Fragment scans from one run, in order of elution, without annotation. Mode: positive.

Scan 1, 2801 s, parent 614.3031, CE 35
strong (>30%): 595.8570
medium (5-30%): 509.9748 577.9333 569.9629 584.9370 573.0434 544.9296 568.0826 482.8557 588.4251

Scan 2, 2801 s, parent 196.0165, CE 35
strong (>30%): 137.9865 154.9397
medium (5-30%): 139.0369 178.1614
weak (<5%): 152.0535 176.9710

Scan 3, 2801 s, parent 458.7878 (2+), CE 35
strong (>30%): 221.0317 450.2494 177.0493 265.1114 308.9824 428.1994 406.3996 608.4666 287.0008 652.5803

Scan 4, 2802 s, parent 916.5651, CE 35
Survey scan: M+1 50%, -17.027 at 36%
strong (>30%): 899.4023
medium (5-30%): 901.9317 617.5456
weak (<5%): 880.3268 862.9233 870.6230 895.0953 739.7921 441.2094 397.4003

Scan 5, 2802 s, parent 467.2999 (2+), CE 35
strong (>30%): 450.2258 458.8206
medium (5-30%): 251.5152 317.6999 309.3690 426.0352 406.4964 436.7314 339.5314 229.6428

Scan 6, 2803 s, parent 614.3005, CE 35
strong (>30%): 597.2384 578.9133 595.8832 572.7566 540.7632
medium (5-30%): 532.5793 438.1708 568.0414 590.6909 556.6590

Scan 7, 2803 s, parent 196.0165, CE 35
strong (>30%): 138.0267 154.9430
medium (5-30%): 139.0753 178.0424 151.0750 172.8445 151.9410
weak (<5%): 149.8614 153.1594

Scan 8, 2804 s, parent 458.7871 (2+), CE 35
strong (>30%): 221.1180 242.9826 450.3181 353.1599 177.1503 406.1384 441.0544 417.5071 264.9928 273.4503

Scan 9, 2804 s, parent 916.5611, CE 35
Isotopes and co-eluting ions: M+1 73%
strong (>30%): 899.4634
medium (5-30%): 793.3861 898.1347 869.9871 879.1236 822.9385 767.5788 885.7394 617.2369
weak (<5%): 573.3609

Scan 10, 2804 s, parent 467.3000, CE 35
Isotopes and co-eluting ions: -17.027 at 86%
strong (>30%): 450.0960 458.7602
medium (5-30%): 448.7402 450.8434 414.9928 273.1718 425.7081
weak (<5%): 430.7961 459.3788 432.2747

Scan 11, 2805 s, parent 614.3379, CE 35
strong (>30%): 596.9638 596.0396 524.0238 597.5740 568.3495 355.2698 559.7334 569.0355 595.2293 567.4131

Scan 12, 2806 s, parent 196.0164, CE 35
strong (>30%): 138.0270 154.9617
medium (5-30%): 139.0515 178.1547 151.9716
weak (<5%): 177.2080 109.9380

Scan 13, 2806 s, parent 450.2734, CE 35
strong (>30%): 243.1534 177.0628 441.1811 432.1604 199.1212 221.1964 132.9180 431.0595 414.1515 406.3043

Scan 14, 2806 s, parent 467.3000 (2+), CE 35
strong (>30%): 450.2359 458.7140
medium (5-30%): 273.3995 317.4870 449.0640 452.7648 251.7326 422.8424
weak (<5%): 652.6057 426.0240

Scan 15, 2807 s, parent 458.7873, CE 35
strong (>30%): 442.2088 443.3145 451.2481 419.1768 373.3235 420.0085
medium (5-30%): 434.7999 244.0584 253.0609 403.9843

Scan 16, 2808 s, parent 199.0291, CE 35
strong (>30%): 157.9697
medium (5-30%): 96.9883 82.9741 106.9644 121.0567 95.0889 80.9501 69.0300 93.0347 111.0390

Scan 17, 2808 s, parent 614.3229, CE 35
strong (>30%): 567.9517 595.8907 587.7745 587.1418 572.9780
medium (5-30%): 553.9218 582.1884 518.1503 349.3279 597.6524

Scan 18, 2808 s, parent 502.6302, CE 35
strong (>30%): 485.3360 457.0705 484.4075 277.7611 371.9763 470.8674 428.1497
medium (5-30%): 302.2932 466.9073 475.3106

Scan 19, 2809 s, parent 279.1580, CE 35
strong (>30%): 204.8092 148.9704 261.1566 166.9738
medium (5-30%): 237.9201 201.1784 235.2646 251.1443
weak (<5%): 222.9202 181.0868

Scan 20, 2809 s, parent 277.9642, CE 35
strong (>30%): 235.0718 236.9129 260.2394
medium (5-30%): 259.2494 249.7879 261.1194 231.0853 232.0612 255.7194 151.1467

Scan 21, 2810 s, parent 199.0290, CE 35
strong (>30%): 157.9038
medium (5-30%): 96.9860 82.9162 121.0140 110.9589 95.0157 107.0031 68.9864 93.0279 80.9812

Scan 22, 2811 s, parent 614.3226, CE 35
strong (>30%): 597.1345 578.8494 572.7021 590.7556 612.3884
medium (5-30%): 577.3252 556.7328 522.7477 531.1130 568.0479

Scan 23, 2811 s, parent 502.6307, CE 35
strong (>30%): 485.5636 464.5476 493.0462 483.8886 440.2581 475.0699 456.1572 349.0078 465.9766
medium (5-30%): 445.1468

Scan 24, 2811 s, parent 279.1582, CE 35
strong (>30%): 204.8336 166.9824
medium (5-30%): 149.0281 237.8098 260.7993 201.1113
weak (<5%): 221.0795 234.9658 251.0872

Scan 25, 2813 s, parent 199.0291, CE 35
strong (>30%): 157.8851
medium (5-30%): 97.0214 83.0910 121.0478 68.9585 107.0226 93.0677 111.0682 80.9685 100.1154

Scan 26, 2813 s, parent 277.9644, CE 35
strong (>30%): 235.1753 236.9563 236.1732
medium (5-30%): 254.9420 231.1685 260.1530 250.1430 222.2182 189.1452 201.0751

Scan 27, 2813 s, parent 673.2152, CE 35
strong (>30%): 477.1740 614.8641 655.0952 627.5923 628.8006 324.8716 496.8904 612.1448 656.0242 620.5074

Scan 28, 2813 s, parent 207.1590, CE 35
strong (>30%): 151.1032 133.0194 145.0229
medium (5-30%): 89.0178 189.1026 165.9726
weak (<5%): 179.0434 165.1036

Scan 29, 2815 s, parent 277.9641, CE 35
strong (>30%): 235.1486 237.0955
medium (5-30%): 260.1295 259.2890 84.9479 220.9951 165.1791 178.0801
weak (<5%): 257.2579 182.0601

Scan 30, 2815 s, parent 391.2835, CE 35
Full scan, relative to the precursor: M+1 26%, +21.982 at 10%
strong (>30%): 148.9508 149.9995
medium (5-30%): 280.0070 166.9817 374.0419 167.8137 364.7438 375.3372 311.3339 348.8613

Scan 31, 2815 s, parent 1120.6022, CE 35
strong (>30%): 889.9363 666.4604 990.5336 1105.3616
medium (5-30%): 1073.7145 765.9988

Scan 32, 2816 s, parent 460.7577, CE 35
strong (>30%): 443.0827 437.7007 415.1593 419.2542 416.4320
medium (5-30%): 414.0893 448.2251 442.0791 401.1747 329.2450

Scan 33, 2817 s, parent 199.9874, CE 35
strong (>30%): 158.9237

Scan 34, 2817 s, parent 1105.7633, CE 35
strong (>30%): 1072.6738 1029.9523 1062.9049
medium (5-30%): 1031.8375 1083.8920

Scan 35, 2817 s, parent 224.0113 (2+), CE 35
strong (>30%): 182.8698
medium (5-30%): 207.0237 152.9985 208.2093 151.9733 205.1400 206.0856
weak (<5%): 200.7591 166.9073 138.1316

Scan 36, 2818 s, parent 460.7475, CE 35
strong (>30%): 419.1674 442.8142 451.4156 419.9315 432.7524 415.2630
medium (5-30%): 428.8492 371.9534 315.1971 414.1333

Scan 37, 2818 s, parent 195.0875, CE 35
strong (>30%): 137.9590
medium (5-30%): 177.1081 133.0762 89.0518 151.1142 153.9782 153.1376
weak (<5%): 163.1360

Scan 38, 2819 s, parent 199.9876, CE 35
strong (>30%): 158.9653

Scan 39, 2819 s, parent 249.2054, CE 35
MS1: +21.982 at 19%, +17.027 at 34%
strong (>30%): 173.0615 114.8974
medium (5-30%): 230.9209 117.0616 174.9739 100.9020
weak (<5%): 221.0572 192.9699

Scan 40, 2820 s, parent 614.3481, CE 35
strong (>30%): 588.9891 595.6543 235.9514 516.2659 591.1877 596.7028 506.4139 408.1331
medium (5-30%): 572.9136 309.3718

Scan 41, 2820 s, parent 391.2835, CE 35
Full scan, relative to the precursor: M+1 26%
strong (>30%): 148.9145 166.8761
medium (5-30%): 279.0895 149.8730 374.0162 279.9670 375.3600 350.9733 168.0791 261.2736

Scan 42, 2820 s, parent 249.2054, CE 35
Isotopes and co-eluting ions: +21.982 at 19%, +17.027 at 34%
strong (>30%): 174.9312 116.9524 233.0922 209.9192
medium (5-30%): 205.0596 192.9843 234.9577 209.0537 134.9314 227.7492

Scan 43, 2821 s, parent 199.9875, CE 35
strong (>30%): 158.8738

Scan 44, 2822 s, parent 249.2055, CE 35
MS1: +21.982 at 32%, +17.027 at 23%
strong (>30%): 173.0562 114.9671
medium (5-30%): 117.0301 174.9353 231.0195 101.0726
weak (<5%): 191.0318 193.0446 208.0413 133.0391

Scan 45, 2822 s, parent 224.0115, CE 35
strong (>30%): 182.9539
medium (5-30%): 207.1334 200.9365 153.0655 152.0014
weak (<5%): 208.1077 205.9991 205.2330

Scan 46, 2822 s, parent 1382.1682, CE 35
strong (>30%): 1364.7419 1319.5364 1363.4128

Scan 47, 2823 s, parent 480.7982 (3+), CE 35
strong (>30%): 221.1584 462.1734 273.4138 265.1346 251.4362 199.1021 177.1462 242.9889 463.2271 428.2329

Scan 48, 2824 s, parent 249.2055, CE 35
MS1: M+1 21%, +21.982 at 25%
strong (>30%): 173.0496
medium (5-30%): 114.9601 230.9547 116.9952 174.8466 100.9173
weak (<5%): 221.0805

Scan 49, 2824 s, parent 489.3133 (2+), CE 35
strong (>30%): 472.1985
medium (5-30%): 251.6585 480.9320 696.5364 273.5599 652.3978 828.5446 265.0340 229.6229 784.2432

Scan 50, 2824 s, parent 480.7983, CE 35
strong (>30%): 199.1697 176.9330 221.1369 265.2416 243.0619 273.2568 463.1554 428.1442 472.3653 397.0745

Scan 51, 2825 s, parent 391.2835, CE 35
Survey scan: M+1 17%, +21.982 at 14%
strong (>30%): 148.9512 149.9309 373.9930
medium (5-30%): 279.9437 375.0896 346.1789 278.7981 329.3498 261.2217 353.6860

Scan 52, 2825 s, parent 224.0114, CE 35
strong (>30%): 182.9619 207.0806
medium (5-30%): 206.0552 153.1070 205.2222 200.9048 193.0906 196.0892
weak (<5%): 165.0813 152.1161

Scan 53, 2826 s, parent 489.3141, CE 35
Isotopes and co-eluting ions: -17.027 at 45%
strong (>30%): 472.2299
medium (5-30%): 480.9002 436.6588 221.0027 459.0390 470.9577 463.1595
weak (<5%): 317.3499 383.4690 339.1939

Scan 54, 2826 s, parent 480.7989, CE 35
strong (>30%): 243.1168 221.0163 462.4809 428.1769 472.3624 199.1461 450.3877 265.0877 177.1028 436.6806

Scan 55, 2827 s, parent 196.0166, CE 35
strong (>30%): 137.9964 154.8351
medium (5-30%): 139.1174
weak (<5%): 89.0376 183.8178 151.1330 167.1924 133.0527

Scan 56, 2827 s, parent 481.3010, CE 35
strong (>30%): 472.3114 242.9996 221.0475 177.1367 459.4092
medium (5-30%): 428.2168 463.3972 436.7150 309.1612 286.7892

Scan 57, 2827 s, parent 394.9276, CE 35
strong (>30%): 377.3519
medium (5-30%): 353.7344 376.4402 339.0807 386.1545 330.3259 149.0811 351.3989 178.9766 373.2350

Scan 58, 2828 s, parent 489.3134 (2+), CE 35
strong (>30%): 472.3408 251.5798
medium (5-30%): 295.5941 480.9671 436.6330 207.4207 470.9951 273.7939 243.0786 652.3586

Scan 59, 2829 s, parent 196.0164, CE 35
strong (>30%): 137.9997 154.9987
medium (5-30%): 139.0792 178.1392 152.0654 177.1028
weak (<5%): 133.1725 110.0324 151.0965 153.9175

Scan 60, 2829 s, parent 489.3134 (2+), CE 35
strong (>30%): 472.4454 480.7440
medium (5-30%): 471.5144 273.8085 436.8603 295.3979 481.3959 251.6106 458.9509 740.4639

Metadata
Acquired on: LTQ-FT (Thermo Fisher Scientific)
Sample: a blank or control run
Dataset: LC-MS analysis of parsley
